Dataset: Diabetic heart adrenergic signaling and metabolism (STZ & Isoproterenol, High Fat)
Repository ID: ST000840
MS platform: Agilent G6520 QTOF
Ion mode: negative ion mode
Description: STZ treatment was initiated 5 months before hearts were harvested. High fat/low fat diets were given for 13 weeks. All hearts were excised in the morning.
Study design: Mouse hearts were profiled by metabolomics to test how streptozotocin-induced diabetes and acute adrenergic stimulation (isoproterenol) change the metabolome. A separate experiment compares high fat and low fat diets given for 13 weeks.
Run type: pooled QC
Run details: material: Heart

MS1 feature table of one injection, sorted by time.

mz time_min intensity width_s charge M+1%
176.037 11.28 1.0e3 18 - -
248.961 11.28 8.7e2 18 - -
307.095 11.30 1.6e3 16 - -
450.076 11.30 1.0e3 32 - -
134.886 11.31 2.2e3 90 - -
468.085 11.35 1.7e3 36 - -
178.049 11.36 1.0e3 10 - -
286.885 11.36 9.7e2 6 - -
896.557 11.36 9.4e2 7 - -
451.072 11.38 3.2e3 41 - -
820.456 11.38 1.4e3 32 1 36
635.185 11.39 1.0e3 122 1 61
747.474 11.39 8.3e2 72 - -
195.800 11.41 1.2e3 31 - -
233.045 11.41 1.1e3 20 - -
156.069 11.41 8.9e2 12 - -
865.546 11.41 8.4e2 70 - -
470.086 11.43 1.1e3 36 1 44
945.472 11.43 8.6e2 71 - -
247.033 11.44 1.4e3 14 - -
443.114 11.44 1.0e3 63 1 43
146.037 11.46 2.0e3 13 - -
180.921 11.46 1.1e3 14 - -
253.032 11.46 9.2e2 12 - -
103.033 11.48 4.3e3 12 1 9
325.020 11.48 9.9e2 14 - -
231.051 11.49 2.5e3 25 - -
195.076 11.49 2.0e3 27 - -
136.883 11.49 1.0e3 84 - -
912.536 11.53 1.1e3 67 - -
943.475 11.54 1.4e3 88 - -
203.059 11.54 9.5e2 6 - -
967.513 11.56 1.4e3 71 1 64
519.089 11.56 1.1e3 61 - -
197.797 11.58 1.3e3 64 - -
233.041 11.58 1.1e3 6 - -
229.998 11.58 1.0e3 9 - -
256.839 11.58 9.0e2 12 - -
147.057 11.59 4.0e3 11 - -
154.937 11.63 1.3e3 56 - -
409.063 11.63 8.7e2 20 - -
187.062 11.64 4.1e3 10 - -
204.076 11.64 1.4e3 20 - -
230.137 11.68 1.2e3 24 - -
820.447 11.68 8.2e2 14 - -
176.037 11.69 8.6e2 13 - -
154.933 11.71 1.7e3 13 - -
944.477 11.71 9.3e2 79 - -
189.077 11.74 1.6e3 26 - -
180.929 11.76 9.4e2 12 - -
832.551 11.76 9.1e2 38 - -
212.991 11.76 8.4e2 10 - -
208.973 11.79 1.7e3 13 - -
283.046 11.79 1.2e3 9 - -
230.958 11.79 8.3e2 8 - -
110.065 11.81 1.5e3 9 - -
188.969 11.83 2.2e3 14 - -
325.019 11.83 9.7e2 24 - -
176.035 11.86 1.0e3 63 - -
214.859 11.86 9.7e2 9 - -
819.541 11.86 9.0e2 40 - -
180.934 11.88 8.4e2 5 - -
195.799 11.89 1.0e3 16 - -
263.041 11.93 9.8e2 8 - -
282.239 11.94 1.1e3 17 - -
967.517 11.96 1.2e3 38 - -
244.894 11.96 8.8e2 9 - -
154.906 11.99 2.4e3 7 - -
262.859 12.01 1.1e3 49 - -
179.046 12.03 9.0e2 15 - -
272.819 12.04 1.0e3 28 - -
260.867 12.06 1.2e3 39 - -
862.435 12.06 8.8e2 10 - -
280.829 12.07 1.2e3 25 - -
959.447 12.07 1.2e3 68 1 47
334.797 12.07 8.6e2 15 - -
204.902 12.09 3.9e3 130 - -
230.830 12.11 9.9e2 9 - -
336.791 12.11 8.2e2 26 - -
196.897 12.12 9.5e2 13 - -
354.764 12.12 8.6e2 21 - -
117.009 12.16 9.1e2 13 - -
991.918 12.16 8.2e2 262 - -
278.043 12.17 1.6e3 7 - -
233.034 12.17 1.5e3 12 - -
380.073 12.19 1.6e3 11 - -
959.943 12.21 1.2e3 91 - -
248.961 12.22 1.0e3 29 - -
280.831 12.22 1.0e3 28 - -
241.048 12.24 1.6e3 13 - -
203.092 12.26 3.2e3 12 1 15
145.052 12.27 1.4e3 13 - -
888.512 12.27 1.2e3 13 - -
155.037 12.27 1.2e3 10 - -
262.861 12.27 9.7e2 15 - -
288.789 12.27 9.5e2 25 - -
862.431 12.27 9.1e2 12 - -
110.892 12.29 3.8e3 108 - -
286.791 12.29 9.1e2 10 - -
249.015 12.29 8.7e2 6 - -
252.053 12.32 2.7e3 40 - -
238.850 12.32 1.5e3 16 - -
216.088 12.32 1.1e3 23 - -
170.997 12.32 1.1e3 11 - -
443.116 12.34 1.3e3 17 1 42
378.088 12.36 1.8e3 10 - -
112.889 12.36 1.0e3 58 - -
282.989 12.39 1.6e3 8 - -
296.805 12.39 1.5e3 20 - -
192.947 12.39 1.3e3 47 - -
170.996 12.39 9.9e2 9 - -
288.790 12.39 9.8e2 56 - -
205.070 12.39 8.9e2 7 - -
961.444 12.41 1.0e3 53 1 70
358.785 12.42 1.4e3 22 - -
334.807 12.42 9.0e2 7 - -
818.539 12.42 8.9e2 48 - -
203.044 12.44 1.1e3 11 - -
230.901 12.44 9.2e2 12 - -
437.056 12.44 9.1e2 23 - -
215.023 12.44 8.9e2 13 - -
232.827 12.44 8.1e2 21 - -
181.018 12.46 4.1e3 36 - -
862.446 12.46 1.2e3 17 - -
243.062 12.46 9.2e2 22 - -
489.248 12.46 8.9e2 25 - -
363.059 12.47 1.5e3 25 - -
187.990 12.47 1.2e3 10 - -
416.740 12.47 1.1e3 21 - -
203.962 12.49 1.4e3 10 - -
94.974 12.49 9.8e2 66 - -
336.798 12.49 9.7e2 63 - -
324.001 12.51 2.6e3 9 - -
361.973 12.51 1.4e3 10 - -
384.017 12.51 1.3e3 9 - -
334.801 12.51 1.1e3 14 - -
529.268 12.51 9.1e2 76 - -
960.449 12.51 8.4e2 40 - -
205.066 12.51 8.2e2 8 - -
179.045 12.52 4.4e3 12 - -
359.976 12.52 2.7e3 10 - -
233.973 12.52 1.7e3 10 - -
195.040 12.56 4.1e3 13 - -
443.113 12.56 1.7e3 117 1 35
247.030 12.56 1.5e3 91 - -
212.863 12.56 1.3e3 51 - -
344.003 12.56 1.2e3 11 - -
146.091 12.57 1.5e3 30 - -
214.861 12.57 1.3e3 71 - -
864.538 12.57 9.9e2 26 1 57
278.834 12.59 2.1e3 117 - -
307.053 12.59 1.6e3 13 - -
270.836 12.59 1.1e3 12 - -
219.018 12.61 1.6e3 26 - -
203.047 12.61 1.1e3 13 - -
426.698 12.61 8.7e2 31 - -
515.260 12.62 9.5e2 30 - -
165.031 12.64 1.9e3 9 - -
286.795 12.64 9.4e2 72 - -
360.780 12.64 8.4e2 19 - -
441.114 12.66 3.3e3 114 - -
416.744 12.66 1.3e3 25 - -
196.913 12.66 1.1e3 9 - -
470.235 12.66 9.2e2 98 - -
342.810 12.67 1.6e3 81 - -
912.531 12.67 8.5e2 41 - -
111.011 12.69 1.2e3 10 - -
156.981 12.70 3.5e3 80 - -
222.876 12.70 1.4e3 9 - -
252.052 12.70 1.1e3 14 - -
304.763 12.70 1.1e3 94 - -
384.713 12.70 9.3e2 36 - -
432.713 12.72 1.3e3 6 - -
260.867 12.72 1.3e3 76 - -
225.087 12.74 3.8e3 25 - -
114.973 12.74 1.5e3 80 - -
280.832 12.74 1.1e3 9 - -
138.933 12.75 4.5e3 125 - -
334.809 12.75 9.9e2 12 - -
370.737 12.77 1.3e3 74 - -
442.117 12.77 1.2e3 35 - -
230.900 12.77 9.9e2 31 - -
140.931 12.77 8.7e2 25 - -
230.833 12.79 1.7e3 98 - -
114.918 12.79 1.7e3 106 - -
888.513 12.79 1.3e3 68 - -
862.434 12.79 1.1e3 17 - -
248.962 12.79 1.1e3 24 - -
228.836 12.80 1.7e3 95 - -
308.085 12.82 3.4e3 9 - -
276.840 12.82 2.8e3 95 - -
270.833 12.82 1.3e3 41 - -
434.709 12.84 9.3e2 12 - -
310.781 12.85 2.7e3 85 - -
222.874 12.85 1.9e3 96 - -
172.991 12.85 1.1e3 17 - -
191.057 12.85 1.0e3 22 - -
294.807 12.87 3.8e3 97 - -
490.675 12.87 9.6e2 59 - -
327.216 12.87 8.2e2 52 - -
